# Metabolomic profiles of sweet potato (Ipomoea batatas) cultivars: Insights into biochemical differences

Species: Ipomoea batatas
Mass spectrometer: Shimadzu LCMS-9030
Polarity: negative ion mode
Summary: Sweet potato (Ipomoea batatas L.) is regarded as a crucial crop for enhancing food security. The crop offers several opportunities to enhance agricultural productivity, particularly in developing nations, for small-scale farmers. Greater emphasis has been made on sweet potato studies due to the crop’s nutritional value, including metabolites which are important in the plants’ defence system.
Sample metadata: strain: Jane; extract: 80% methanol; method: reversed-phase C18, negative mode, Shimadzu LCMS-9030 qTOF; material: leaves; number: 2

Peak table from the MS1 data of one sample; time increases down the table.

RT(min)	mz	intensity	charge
7.60	556.0956	2.3e3	-
7.60	555.9719	2.3e3	-
7.60	691.2606	1.8e3	1
7.60	482.8279	1.7e3	-
7.60	555.8751	1.5e3	-
7.60	482.1671	1.5e3	-
7.60	685.2214	1.4e3	-
7.60	661.3972	1.3e3	-
7.60	600.1601	1.3e3	-
7.60	618.2367	1.1e3	-
7.60	445.9874	1.0e3	-
7.61	481.6385	1.6e3	-
7.61	445.6073	1.3e3	-
7.61	482.0377	1.2e3	2
7.61	555.7456	9.8e2	-
7.61	279.2331	2.1e3	-
7.61	481.7532	1.8e3	-
7.61	716.3744	1.5e3	-
7.61	555.8187	1.5e3	-
7.61	445.7260	1.3e3	-
7.61	556.8351	1.1e3	-
7.62	481.9627	2.7e3	-
7.62	482.3719	2.0e3	-
7.62	483.3951	1.6e3	-
7.62	482.0143	1.1e3	-
7.62	494.1070	9.9e2	-
7.62	428.1672	9.4e2	-
7.62	400.1308	2.5e3	1
7.62	481.7268	2.4e3	-
7.62	481.1548	2.1e3	3
7.62	483.1624	1.3e3	-
7.62	429.1599	1.2e3	-
7.62	481.9138	1.2e3	-
7.62	482.3555	1.2e3	-
7.62	483.3628	9.5e2	-
7.62	482.8872	1.6e3	-
7.62	557.4147	1.6e3	-
7.63	483.1284	9.5e2	-
7.63	446.0100	8.9e2	-
7.63	353.1432	8.9e2	-
7.63	481.8490	2.2e3	-
7.63	481.8042	1.8e3	-
7.63	445.4843	1.7e3	-
7.63	482.7011	1.2e3	-
7.63	482.2216	1.0e3	-
7.63	481.3912	3.1e3	-
7.63	481.1907	1.7e3	-
7.63	481.5067	1.7e3	-
7.63	453.2823	1.6e3	-
7.63	555.8321	1.4e3	-
7.63	555.6065	1.1e3	3
7.63	446.3884	8.8e2	2
7.64	556.0673	2.1e3	-
7.64	555.5371	1.9e3	-
7.64	466.1673	1.6e3	-
7.64	482.1191	1.3e3	2
7.64	381.1620	9.9e2	-
7.64	394.1799	9.3e2	-
7.64	651.2486	9.0e2	-
7.64	715.3716	3.4e3	-
7.64	617.2333	3.4e3	-
7.64	427.1643	3.0e3	-
7.64	555.7996	2.1e3	-
7.64	446.3450	1.3e3	-
7.64	539.2170	1.1e3	-
7.64	409.1640	9.8e2	-
7.64	482.4888	8.8e2	-
7.65	481.9716	2.2e3	-
7.65	555.8059	1.4e3	-
7.65	445.4363	1.2e3	-
7.65	481.7777	2.4e3	-
7.65	481.1466	1.6e3	-
7.65	482.4563	1.2e3	-
7.65	445.7349	1.1e3	-
7.66	446.3710	1.4e3	-
7.66	556.9729	9.2e2	-
7.66	556.1245	2.3e3	-
7.66	557.1376	1.2e3	-
7.66	482.1404	2.2e3	-
7.66	555.2275	1.7e3	3
7.66	965.5347	1.3e3	1
7.66	556.1532	1.1e3	-
7.67	481.7265	2.1e3	-
7.67	555.8469	1.0e3	-
7.67	112.9852	9.3e2	-
7.67	552.2630	8.9e2	-
7.67	483.7829	8.9e2	-
7.67	481.4919	2.4e3	-
7.67	555.7762	1.1e3	-
7.67	473.3068	1.1e3	-
7.68	556.4107	2.2e3	-
7.68	555.4001	1.5e3	-
7.68	556.0937	1.1e3	-
7.68	635.1920	9.8e2	-
7.68	555.5913	9.3e2	-
7.68	446.3526	1.6e3	-
7.68	481.7838	1.5e3	-
7.68	393.1721	1.2e3	-
7.68	987.5179	1.0e3	-
7.68	481.6882	9.8e2	-
